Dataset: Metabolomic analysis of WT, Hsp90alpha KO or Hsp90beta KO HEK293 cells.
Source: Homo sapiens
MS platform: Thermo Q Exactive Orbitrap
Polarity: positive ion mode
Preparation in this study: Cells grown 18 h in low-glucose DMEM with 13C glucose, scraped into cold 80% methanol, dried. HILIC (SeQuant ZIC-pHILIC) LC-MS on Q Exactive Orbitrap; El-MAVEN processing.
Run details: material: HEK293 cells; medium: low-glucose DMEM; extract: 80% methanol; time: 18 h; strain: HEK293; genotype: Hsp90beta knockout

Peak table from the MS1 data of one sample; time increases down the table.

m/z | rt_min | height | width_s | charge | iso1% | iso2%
298.046 | 9.02 | 6.3e4 | 13 | - | - | -
272.134 | 9.02 | 4.3e4 | 13 | - | - | -
80.948 | 9.02 | 3.8e4 | 39 | - | - | -
219.071 | 9.02 | 3.3e4 | 12 | - | - | -
279.000 | 9.02 | 3.0e4 | 12 | - | - | -
249.069 | 9.02 | 2.7e4 | 25 | - | - | -
232.118 | 9.04 | 2.5e5 | 17 | 1 | 11 | -
277.089 | 9.04 | 1.8e5 | 14 | 1 | 10 | -
287.074 | 9.04 | 4.8e4 | 14 | - | - | -
276.082 | 9.04 | 4.1e4 | 17 | - | - | -
293.078 | 9.04 | 3.7e4 | 14 | - | - | -
211.088 | 9.07 | 1.1e5 | 14 | - | - | -
147.076 | 9.07 | 9.6e4 | 14 | - | - | -
117.066 | 9.07 | 3.7e4 | 31 | - | - | -
223.008 | 9.07 | 3.4e4 | 39 | - | - | -
281.113 | 9.07 | 2.9e4 | 22 | - | - | -
205.068 | 9.09 | 1.7e5 | 17 | - | - | -
281.054 | 9.09 | 7.1e4 | 16 | - | - | -
271.097 | 9.09 | 5.1e4 | 14 | - | - | -
197.058 | 9.09 | 4.6e4 | 20 | - | - | -
378.133 | 9.09 | 4.4e4 | 12 | - | - | -
148.993 | 9.09 | 2.8e4 | 39 | - | - | -
265.077 | 9.11 | 8.0e4 | 17 | - | - | -
194.048 | 9.11 | 4.3e4 | 18 | - | - | -
186.112 | 9.13 | 5.3e4 | 30 | - | - | -
303.036 | 9.13 | 2.5e4 | 23 | - | - | -
248.124 | 9.15 | 3.9e4 | 14 | - | - | -
247.004 | 9.18 | 1.2e5 | 39 | 1 | 14 | -
464.102 | 9.20 | 4.7e4 | 12 | - | - | -
207.097 | 9.20 | 4.1e4 | 13 | - | - | -
429.092 | 9.22 | 1.6e5 | 13 | 1 | 17 | -
388.138 | 9.22 | 1.3e5 | 16 | - | - | -
434.108 | 9.22 | 4.1e4 | 10 | - | - | -
505.078 | 9.22 | 3.7e4 | 14 | - | - | -
168.946 | 9.22 | 2.5e4 | 32 | - | - | -
259.960 | 9.22 | 2.3e4 | 34 | - | - | -
128.953 | 9.24 | 2.4e5 | 36 | - | - | -
412.127 | 9.24 | 8.5e4 | 14 | 1 | 19 | -
389.142 | 9.24 | 6.9e4 | 16 | - | - | -
489.101 | 9.24 | 3.7e4 | 16 | - | - | -
